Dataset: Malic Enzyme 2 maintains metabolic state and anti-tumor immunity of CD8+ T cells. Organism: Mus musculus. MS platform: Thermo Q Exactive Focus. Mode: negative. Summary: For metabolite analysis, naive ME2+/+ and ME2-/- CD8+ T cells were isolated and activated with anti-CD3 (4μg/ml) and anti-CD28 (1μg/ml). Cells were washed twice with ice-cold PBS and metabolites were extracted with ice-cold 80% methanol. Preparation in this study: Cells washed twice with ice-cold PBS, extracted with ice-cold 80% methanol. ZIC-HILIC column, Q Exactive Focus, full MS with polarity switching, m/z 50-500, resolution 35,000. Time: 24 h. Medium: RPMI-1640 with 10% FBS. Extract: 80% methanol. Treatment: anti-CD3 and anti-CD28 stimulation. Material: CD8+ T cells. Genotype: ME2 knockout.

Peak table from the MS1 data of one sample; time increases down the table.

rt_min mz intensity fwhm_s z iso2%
8.50 127.001 1.6e6 10 - -
8.50 83.025 5.6e5 23 - -
8.50 98.025 4.6e5 12 - -
8.50 97.004 1.4e5 11 - -
8.52 94.981 6.6e5 30 - -
8.52 115.040 4.9e5 8 - -
8.54 121.030 6.6e5 10 - -
8.55 127.001 1.6e6 6 - -
8.55 73.030 4.2e5 4 - -
8.57 146.961 6.5e5 7 - -
8.57 106.041 4.7e5 13 - -
8.57 218.007 1.7e5 41 - -
8.60 114.936 1.1e6 7 - -
8.61 146.966 1.8e6 9 - -
8.61 162.968 1.5e5 32 - -
8.63 98.025 5.4e5 4 - -
8.64 119.947 1.5e6 18 - -
8.71 83.025 4.3e5 12 - -
8.71 209.949 1.8e5 6 - -
8.74 121.030 6.7e5 13 - -
8.74 102.957 5.0e5 12 - -
8.74 129.056 3.2e5 52 - -
8.75 92.928 1.3e6 6 - -
8.75 208.935 2.0e5 32 - -
8.75 104.954 1.9e5 47 - -
8.75 336.232 1.5e5 8 - -
8.77 196.995 1.7e5 39 - -
8.81 187.010 5.5e5 34 - -
8.81 174.993 3.5e5 37 - -
8.81 146.983 3.1e5 37 - -
8.83 127.002 1.6e6 14 - -
8.83 146.961 9.7e5 19 - -
8.83 160.977 8.0e5 28 - -
8.83 98.907 5.9e5 38 - -
8.83 119.017 4.6e5 10 - -
8.83 172.958 3.1e5 41 - -
8.84 146.966 2.0e6 13 - -
8.86 164.072 2.9e5 21 1 -
8.86 133.051 1.8e5 19 - -
8.89 92.928 1.8e6 4 - -
8.89 119.947 1.4e6 8 - -
8.89 106.041 9.5e5 5 - -
8.89 96.922 2.3e5 5 - -
8.89 132.057 1.4e5 6 - -
8.89 476.094 1.4e5 11 - -
8.89 343.073 1.4e5 9 1 -
8.91 454.112 1.6e6 12 1 11
8.91 376.135 1.5e5 9 - -
8.92 115.040 6.4e5 26 - -
8.92 151.026 4.3e5 7 - -
8.94 552.093 2.2e5 16 - -
8.94 145.000 1.9e5 25 - -
8.97 146.966 1.8e6 7 - -
8.98 130.088 4.6e5 23 - -
8.98 200.024 2.3e5 25 - -
9.00 129.976 4.5e5 22 - -
9.00 102.957 4.3e5 7 - -
9.00 203.991 2.7e5 56 - -
9.01 172.995 6.9e5 32 - -
9.01 218.950 1.7e5 31 - -
9.03 175.960 2.2e5 28 - -
9.03 188.975 1.4e5 5 - -
9.05 256.960 2.8e5 45 - -
9.05 242.944 1.7e5 39 - -
9.06 114.937 1.3e6 26 - -
9.06 218.104 8.8e5 38 - -
9.06 121.030 7.6e5 21 - -
9.06 145.000 2.0e5 11 - -
9.06 126.905 1.7e5 6 - -
9.09 148.980 3.1e5 20 - -
9.11 106.041 1.5e6 6 - -
9.12 102.902 1.4e5 47 - -
9.14 99.926 1.5e5 186 - -
9.14 128.960 1.4e5 51 - -
9.14 264.992 1.3e5 21 - -
9.15 98.907 7.5e5 30 - -
9.15 100.905 4.1e5 63 - -
9.15 129.017 1.9e5 18 - -
9.15 308.200 1.4e5 11 - -
9.17 221.013 1.0e6 5 - -
9.17 158.979 3.9e5 36 1 -
9.17 329.017 1.4e5 15 - -
9.18 87.009 6.8e5 21 - -
9.18 187.010 5.4e5 13 - -
9.18 277.025 3.9e5 14 1 -
9.18 183.005 1.4e5 48 - -
9.20 263.009 6.9e5 10 - -
9.20 307.035 5.4e5 11 - -
9.20 91.004 4.5e5 22 - -
9.20 71.014 3.1e5 16 - -
9.20 353.045 2.7e5 11 - -
9.20 190.988 2.7e5 16 - -
9.20 197.005 2.5e5 18 - -
9.20 227.060 1.7e5 18 - -
9.20 369.019 1.5e5 10 - -
9.21 241.031 3.2e5 13 - -
9.21 100.904 2.7e5 54 - -
9.21 300.986 2.2e5 17 - -
9.21 345.012 2.0e5 14 - -
9.21 309.019 2.0e5 14 - -
